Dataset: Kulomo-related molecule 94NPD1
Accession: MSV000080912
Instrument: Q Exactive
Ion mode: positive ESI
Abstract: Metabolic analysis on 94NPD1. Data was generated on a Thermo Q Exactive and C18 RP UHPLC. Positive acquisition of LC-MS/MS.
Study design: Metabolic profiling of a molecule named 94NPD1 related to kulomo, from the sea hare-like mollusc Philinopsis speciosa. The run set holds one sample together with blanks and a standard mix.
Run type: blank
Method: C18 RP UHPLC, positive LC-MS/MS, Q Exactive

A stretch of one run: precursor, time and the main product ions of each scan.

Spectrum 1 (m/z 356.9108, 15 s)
MZ,I(rel)
90.977,999
220.935,646
288.922,267

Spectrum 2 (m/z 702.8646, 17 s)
MZ,I(rel)
90.977,506
158.964,540
226.952,999
227.955,48
294.938,42
362.927,203
430.914,40

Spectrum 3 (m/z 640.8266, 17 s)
MZ,I(rel)
88.978,292
90.977,999
157.124,75
158.964,396
164.921,363
226.952,108
232.908,578
283.886,86
300.896,463
312.161,73
322.867,103
455.509,80
615.828,91

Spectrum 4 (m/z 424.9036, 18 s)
MZ,I(rel)
90.977,999
220.935,656
288.922,427
360.852,365
361.851,108

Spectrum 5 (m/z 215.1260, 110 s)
MZ,I(rel)
57.070,29
81.070,42
84.960,73
86.022,33
95.085,45
111.044,32
155.070,52
173.081,65
176.939,68
192.949,267
192.964,36
193.948,244
204.932,46
215.126,999

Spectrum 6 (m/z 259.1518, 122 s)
MZ,I(rel)
56.933,15
84.960,21
99.028,20
129.884,19
154.942,27
172.952,77
194.944,80
207.123,19
213.970,36
217.961,136
236.946,29
259.151,999

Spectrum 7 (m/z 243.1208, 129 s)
MZ,I(rel)
71.049,46
84.960,54
95.051,48
95.086,60
162.008,114
196.941,98
220.906,194
237.829,56
243.120,999

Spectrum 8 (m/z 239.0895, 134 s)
MZ,I(rel)
84.960,55
89.060,329
90.977,44
133.086,118
176.935,59
194.944,999
199.997,64
217.960,781
239.090,590

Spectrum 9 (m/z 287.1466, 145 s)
MZ,I(rel)
62.891,40
84.960,67
90.977,999
111.117,77
120.934,45
165.114,67
166.098,77
220.935,217
240.910,70
263.905,53
287.147,869

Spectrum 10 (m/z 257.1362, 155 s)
MZ,I(rel)
58.066,21
81.874,21
110.079,24
194.944,62
210.202,31
217.960,121
234.952,180
257.136,999

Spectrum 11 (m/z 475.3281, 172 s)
MZ,I(rel)
75.881,38
89.060,105
117.091,54
238.109,47
429.135,59
475.327,999

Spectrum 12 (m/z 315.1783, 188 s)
MZ,I(rel)
84.960,31
194.947,17
198.253,17
204.932,26
214.918,18
231.236,21
232.928,174
233.965,19
250.939,117
315.178,999

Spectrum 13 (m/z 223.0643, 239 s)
MZ,I(rel)
59.061,51
72.938,102
90.948,48
90.977,63
101.950,62
113.964,695
119.049,68
124.087,53
125.071,176
131.974,368
141.959,760
153.958,50
155.975,759
156.983,94
159.969,999
160.929,43
160.987,100
174.993,170
176.981,380
177.957,559
182.962,42
194.992,69
199.997,638
200.973,775
200.993,56
200.998,54
219.909,47
223.063,292

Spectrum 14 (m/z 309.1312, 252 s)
MZ,I(rel)
50.904,28
59.050,145
188.102,36
200.907,44
286.921,47
309.131,999

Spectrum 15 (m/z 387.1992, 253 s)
MZ,I(rel)
115.884,29
341.194,124
342.199,28
387.199,999

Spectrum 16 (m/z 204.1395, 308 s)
MZ,I(rel)
59.061,40
107.060,157
113.964,897
116.053,120
124.087,61
131.974,533
138.055,66
144.065,39
148.087,130
154.992,91
165.114,38
204.139,999

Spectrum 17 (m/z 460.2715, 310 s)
MZ,I(rel)
119.086,999
120.089,180
135.080,267
173.950,42
242.284,90

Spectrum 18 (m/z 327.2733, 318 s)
MZ,I(rel)
77.005,104
95.016,999
95.085,57
98.984,227
101.071,46
310.310,184

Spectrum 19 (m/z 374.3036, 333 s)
MZ,I(rel)
56.890,36
57.070,36
64.978,36
69.071,32
71.086,46
73.029,69
80.882,30
81.070,43
83.086,40
89.060,47
90.977,72
95.085,41
97.101,32
98.886,34
109.101,41
180.999,34
271.149,39
333.224,40
374.303,999

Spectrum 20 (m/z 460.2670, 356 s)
MZ,I(rel)
64.978,98
119.086,999
120.089,142
135.081,206

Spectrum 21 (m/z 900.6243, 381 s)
MZ,I(rel)
64.978,57
87.044,81
91.057,60
107.918,63
115.897,57
116.844,60
147.120,311
158.917,55
176.026,55
197.012,91
213.007,228
214.986,313
229.002,633
230.003,61
232.996,65
240.984,73
247.012,271
254.962,280
267.089,224
268.979,72
325.078,108
339.095,79
433.298,999
434.300,414
435.299,88
447.347,77
509.296,73
666.752,77

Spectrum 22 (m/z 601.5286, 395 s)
MZ,I(rel)
59.050,84
64.978,120
87.044,61
90.977,61
95.011,52
138.926,47
144.998,53
146.061,49
162.998,65
504.910,62
601.530,999

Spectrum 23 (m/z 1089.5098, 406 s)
MZ,I(rel)
73.047,276
75.027,44
77.042,175
91.058,999
93.037,224
93.112,47
167.056,289
223.064,170
224.065,62
225.044,210
227.023,199
283.032,72
285.009,283
299.061,332
300.063,106
355.071,419
356.071,189
357.067,65
359.029,259
371.101,85
444.935,50
593.336,82
854.398,63

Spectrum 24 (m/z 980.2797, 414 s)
MZ,I(rel)
73.047,219
91.057,946
149.045,190
167.056,599
168.056,56
221.084,112
225.043,358
226.043,61
239.095,681
240.095,100
281.051,115
285.010,168
295.103,68
299.061,999
300.061,251
301.059,63
342.998,42
344.976,92
355.070,326
356.073,99
359.029,383
360.030,141
361.029,54
373.080,63
415.036,75
429.089,202
430.090,69
447.349,45

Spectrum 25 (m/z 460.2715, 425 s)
MZ,I(rel)
64.978,123
90.977,132
119.086,999
120.089,144
135.080,333

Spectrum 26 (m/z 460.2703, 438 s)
MZ,I(rel)
64.978,252
69.034,46
90.977,249
119.086,999
120.089,175
135.081,328
158.964,65
211.756,44
268.995,52

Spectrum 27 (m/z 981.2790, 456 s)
MZ,I(rel)
73.047,291
91.058,972
149.045,180
167.056,700
168.056,76
221.085,133
225.043,405
226.044,86
239.095,715
240.096,144
281.051,105
285.008,177
286.010,62
295.103,64
299.061,999
300.063,285
301.059,149
344.976,122
355.071,342
356.070,109
357.069,76
359.030,400
360.029,158
361.026,77
415.036,90
429.089,142
430.088,79
431.087,66

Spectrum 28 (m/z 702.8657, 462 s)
MZ,I(rel)
90.977,421
158.964,455
226.952,999
227.955,46
294.939,56
362.927,174

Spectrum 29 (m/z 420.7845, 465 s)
MZ,I(rel)
116.972,224
201.865,83
208.883,78
215.902,92
219.876,279
236.878,195
248.902,95
253.881,999
259.895,88
264.873,994
269.875,102
280.814,114
281.875,352
282.884,523
291.860,79
308.809,578
309.808,108
309.871,809
310.810,81
310.874,95
326.821,120
328.820,114
336.804,125
346.787,100
354.815,215
364.800,120
374.781,239
382.810,95
